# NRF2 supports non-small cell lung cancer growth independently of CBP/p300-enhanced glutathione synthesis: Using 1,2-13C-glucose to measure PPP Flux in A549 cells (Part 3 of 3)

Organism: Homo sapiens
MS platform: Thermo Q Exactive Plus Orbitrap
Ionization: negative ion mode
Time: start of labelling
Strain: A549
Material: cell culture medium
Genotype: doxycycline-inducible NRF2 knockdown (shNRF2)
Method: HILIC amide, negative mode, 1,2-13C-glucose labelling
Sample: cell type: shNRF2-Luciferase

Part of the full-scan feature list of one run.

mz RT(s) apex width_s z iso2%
115.039 33 3.6e5 61 - -
119.016 34 1.1e6 1 - -
146.907 34 1.1e5 4 - -
200.022 34 7.3e4 5 - -
242.176 34 7.1e4 15 - -
117.927 34 7.8e5 9 - -
116.971 34 1.2e5 7 - -
130.991 34 1.1e6 12 - -
172.957 34 8.9e5 46 - -
208.934 34 6.4e5 42 - -
154.946 34 1.7e5 28 - -
274.979 34 7.1e4 22 - -
249.013 34 6.7e4 5 - -
144.040 34 6.6e4 14 - -
185.081 34 6.4e4 6 - -
119.016 35 1.1e6 2 - -
288.909 35 6.9e4 16 - -
120.037 35 1.1e5 46 - -
348.043 35 1.0e5 25 - -
248.948 35 9.7e4 11 - -
310.902 35 7.4e4 14 - -
292.891 35 6.2e4 9 - -
346.872 35 6.2e4 2 - -
135.970 35 1.0e6 7 - -
140.985 36 3.7e5 24 - -
381.113 36 7.7e4 3 - -
145.086 36 6.3e4 10 - -
187.046 36 1.0e5 11 - -
295.085 36 7.4e4 17 - -
130.094 36 6.6e4 6 - -
196.994 36 2.5e5 42 - -
248.998 36 9.9e4 4 - -
460.104 36 8.6e4 3 - -
137.939 36 6.5e4 2 - -
249.100 37 5.0e5 7 - -
180.041 37 6.6e4 12 - -
149.993 37 2.1e5 34 - -
112.954 37 7.0e4 22 - -
397.108 37 8.7e4 3 - -
185.060 37 6.8e4 2 - -
215.051 37 6.7e4 3 - -
239.165 38 7.0e4 3 - -
156.000 38 2.8e5 104 - -
249.006 38 7.6e4 4 - -
127.000 39 9.3e5 4 - -
305.082 39 5.1e5 3 1 -
132.922 39 1.1e5 20 - -
282.252 39 6.3e4 18 - -
156.998 39 2.2e5 115 - -
159.938 39 1.2e5 26 - -
560.876 39 1.2e5 3 - -
248.998 39 1.0e5 9 - -
248.944 39 8.7e4 3 - -
138.019 40 1.5e5 2 - -
175.000 40 7.6e4 4 - -
159.102 40 6.3e4 5 - -
248.846 40 5.3e5 6 - -
118.029 40 1.8e5 44 - -
135.970 40 1.1e6 2 - -
195.905 40 2.8e5 42 - -
109.040 40 1.4e5 9 - -
135.044 41 1.0e5 3 - -
146.907 41 1.2e5 5 - -
299.006 41 7.1e4 34 - -
127.000 41 9.9e5 2 - -
153.030 41 9.8e4 3 - -
130.956 41 9.7e4 20 - -
248.933 41 6.7e4 4 - -
117.927 41 7.5e5 6 - -
213.055 41 4.6e5 3 1 -
201.905 42 7.7e4 7 - -
119.016 43 1.1e6 3 - -
119.946 43 3.0e5 41 - -
248.948 43 1.1e5 9 - -
127.000 43 9.7e5 2 - -
249.100 43 5.3e5 5 - -
249.002 44 9.2e4 10 - -
606.851 44 7.5e4 3 - -
173.003 44 1.6e5 36 - -
394.844 44 6.6e4 3 - -
119.016 45 1.1e6 1 - -
210.931 45 2.7e5 40 - -
116.971 45 1.2e5 6 - -
127.000 45 9.7e5 9 - -
143.107 45 5.2e5 9 - -
232.979 45 1.5e5 20 - -
248.994 45 1.4e5 23 - -
119.016 46 1.1e6 6 - -
135.970 46 1.1e6 5 - -
248.846 46 5.2e5 6 - -
286.912 46 1.6e5 26 - -
101.034 46 1.3e5 39 - -
232.925 46 2.3e5 43 - -
157.005 46 1.0e5 2 - -
168.992 46 7.5e4 2 - -
165.018 47 1.2e6 47 - -
179.037 47 8.1e5 76 - -
192.911 47 1.2e5 38 - -
116.971 47 1.2e5 4 - -
141.923 47 8.3e4 3 - -
99.925 48 1.1e5 24 - -
273.127 49 5.5e5 3 2 -
122.024 49 4.7e5 3 - -
473.283 49 2.1e5 3 - -
572.433 49 6.9e4 3 - -
439.307 49 6.8e4 3 - -
105.959 49 5.7e5 3 - -
239.067 49 7.1e4 2 - -
287.143 49 6.4e4 2 - -
98.948 49 2.3e5 2 - -
61.019 50 1.5e5 2 - -
60.031 50 1.4e5 6 - -
421.227 50 9.3e4 4 - -
100.945 50 7.2e4 2 - -
474.286 50 8.8e4 3 - -
200.019 50 7.2e4 1 - -
236.953 50 3.7e5 43 - -
321.211 50 2.5e5 3 - -
353.200 50 1.0e5 3 - -
259.955 50 9.1e4 3 - -
337.206 50 8.4e4 3 - -
137.940 50 7.0e4 2 - -
339.200 50 9.0e5 3 1 5
309.174 50 1.7e5 4 - -
279.164 50 1.4e5 3 - -
350.126 50 1.2e5 3 - -
439.113 50 1.2e5 2 - -
346.260 50 7.9e4 11 - -
307.195 50 7.6e4 4 - -
387.026 50 6.7e4 6 - -
96.959 51 1.2e5 5 - -
504.045 51 1.1e5 2 - -
291.007 51 9.0e4 3 - -
259.001 51 7.7e4 4 - -
172.142 51 7.5e4 7 - -
653.302 51 6.9e4 4 - -
221.082 51 6.9e4 3 - -
355.020 51 6.4e4 4 - -
188.986 51 1.2e5 2 - -
323.014 51 6.2e4 4 - -
294.063 52 6.4e4 3 - -
187.006 52 6.2e5 3 - -
132.899 52 9.3e4 5 - -
279.127 52 8.7e4 4 - -
194.988 52 8.6e4 4 - -
305.010 52 7.3e4 8 - -
331.033 52 6.8e4 5 - -
249.103 52 3.4e5 2 - -
319.231 52 1.6e5 3 - -
61.019 52 1.5e5 2 - -
601.533 52 1.4e5 6 1 -
100.932 53 3.9e5 5 - -
158.975 53 3.8e5 2 - -
321.174 53 2.8e5 3 - -
305.216 53 1.9e5 3 - -
273.017 53 1.3e5 5 - -
172.991 53 1.2e5 3 - -
162.982 53 1.1e5 4 - -
183.004 53 7.8e4 4 - -
323.169 53 6.3e4 3 - -
91.021 53 4.1e5 1 - -
377.282 53 1.3e5 2 - -
115.920 53 1.1e5 7 - -
305.023 53 9.6e4 6 - -
281.983 53 8.7e4 3 - -
181.053 53 7.5e4 3 - -
337.030 53 6.8e4 5 - -
301.011 53 6.4e4 2 - -
249.098 53 4.8e5 3 - -
471.943 53 2.4e5 7 - -
137.966 53 1.5e5 4 - -
291.200 53 1.3e5 3 - -
60.031 53 1.3e5 3 - -
281.143 53 1.1e5 2 - -
341.161 53 7.6e4 4 - -
77.258 54 7.1e4 2 - -
183.102 54 7.0e4 4 - -
277.184 54 6.4e4 2 - -
222.856 54 8.5e4 2 - -
415.853 54 8.0e4 3 - -
255.026 54 7.0e4 4 - -
180.037 54 6.7e4 9 - -
119.016 54 1.1e6 6 - -
529.463 54 8.9e5 3 1 7
519.406 54 4.3e5 2 1 -
681.297 54 3.8e5 3 - -
250.144 54 3.8e5 3 - -
533.421 54 1.9e5 3 - -
148.906 54 1.6e5 5 - -
241.010 54 1.0e5 5 - -
346.177 54 1.0e5 3 - -
699.131 54 9.8e4 2 - -
545.458 54 8.9e4 2 - -
199.097 54 8.3e4 2 - -
700.132 54 7.6e4 2 - -
413.854 54 7.6e4 3 - -
178.880 54 7.2e4 2 - -
564.345 54 6.8e5 3 1 9
190.883 54 3.8e5 3 - -
479.374 54 3.5e5 2 - -
